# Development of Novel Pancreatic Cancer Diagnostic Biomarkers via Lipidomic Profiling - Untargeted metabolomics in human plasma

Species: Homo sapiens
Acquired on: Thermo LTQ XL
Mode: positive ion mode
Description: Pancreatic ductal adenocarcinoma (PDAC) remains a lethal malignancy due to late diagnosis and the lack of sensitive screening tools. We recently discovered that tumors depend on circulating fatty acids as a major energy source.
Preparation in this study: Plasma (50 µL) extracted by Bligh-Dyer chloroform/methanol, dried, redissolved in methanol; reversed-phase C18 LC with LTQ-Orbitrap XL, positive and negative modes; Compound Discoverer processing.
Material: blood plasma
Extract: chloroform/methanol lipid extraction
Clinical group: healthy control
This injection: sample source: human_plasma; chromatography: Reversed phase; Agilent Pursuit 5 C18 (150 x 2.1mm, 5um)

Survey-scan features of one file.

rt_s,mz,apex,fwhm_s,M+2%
505,638.569,2.2e5,8,-
508,774.652,1.8e5,6,-
510,773.649,4.0e5,10,-
513,149.116,2.1e5,29,-
513,391.282,2.2e5,25,-
514,260.192,2.9e5,48,-
515,647.455,6.3e5,8,-
516,104.114,1.6e5,3,-
516,276.215,1.8e5,23,-
517,195.035,3.2e5,95,-
517,135.101,4.5e5,51,-
517,398.361,1.7e5,4,-
518,799.665,6.2e5,13,-
520,100.998,1.8e5,4,-
522,115.014,2.3e5,6,-
523,508.542,9.7e5,11,-
524,157.082,4.1e5,17,-
525,281.171,8.3e5,20,-
529,466.495,2.7e5,6,-
533,272.293,3.6e5,18,-
533,391.282,1.9e5,11,-
533,276.216,1.5e5,4,-
533,369.350,3.0e5,15,-
537,149.116,1.8e5,11,-
540,813.680,6.1e5,13,-
540,787.665,4.4e5,13,-
548,143.045,5.4e5,20,-
548,115.014,2.5e5,19,-
551,157.061,2.4e5,9,-
551,100.998,1.9e5,16,-
553,272.293,1.9e5,29,-
566,463.445,4.2e5,12,-
569,276.215,1.7e5,14,-
571,104.114,1.6e5,15,-
574,260.192,2.7e5,59,-
574,391.282,2.1e5,16,-
574,149.116,2.0e5,26,-
581,157.060,2.7e5,13,-
583,801.680,3.7e5,14,-
585,100.998,2.4e5,14,-
601,536.573,4.6e5,13,-
607,258.278,8.4e5,40,-
607,100.998,2.2e5,7,-
611,494.527,4.0e5,9,-
613,157.061,2.6e5,18,-
613,100.998,2.3e5,3,-
615,271.317,4.4e5,23,-
619,270.314,2.3e6,25,-
631,815.696,3.3e5,10,-
634,100.998,2.2e5,3,-
641,286.309,5.5e6,48,-
642,650.642,2.7e5,7,-
643,672.623,2.9e5,7,-
648,494.564,6.2e5,37,-
653,495.566,2.0e5,6,-
672,158.963,2.4e5,23,-
678,260.192,2.3e5,5,-
689,260.192,2.1e5,5,-
699,260.192,2.5e5,10,-
705,157.061,2.9e5,287,-
713,226.950,2.9e5,91,-
720,522.558,5.7e5,11,-
720,544.540,3.6e5,8,-
722,158.963,2.6e5,60,-
732,282.174,2.0e5,7,-
732,260.192,2.0e5,5,-
741,90.976,2.1e5,18,-
744,309.202,1.8e5,21,-
745,260.192,1.8e5,5,-
759,367.334,2.6e5,7,-
759,260.192,1.8e5,18,-
760,185.092,1.0e6,463,-
775,282.174,2.2e5,44,-
777,195.035,2.6e5,117,-
792,690.615,3.0e5,29,-
796,695.570,2.6e5,30,-
801,282.174,2.5e5,10,-
830,90.976,3.5e5,83,-
831,260.192,2.6e5,77,-
831,281.171,1.7e6,433,-
831,209.050,9.1e5,490,-
831,287.312,2.8e5,38,-
836,100.998,2.8e5,299,-
838,195.035,2.1e5,6,-
839,369.349,5.6e5,34,-
843,645.555,2.6e5,12,-
843,115.014,3.7e5,446,-
850,282.174,2.3e5,5,-
858,550.589,4.4e5,14,-
858,572.571,2.6e5,6,-
864,533.524,1.2e6,15,-
864,171.098,3.6e5,465,-
864,260.192,2.7e5,168,-
864,143.045,7.1e5,467,-
870,226.950,5.5e5,123,-
870,410.470,3.1e5,19,-
870,353.264,2.8e5,14,-
876,391.282,2.0e5,5,-
880,195.035,2.3e5,24,-
892,671.571,3.5e5,72,-
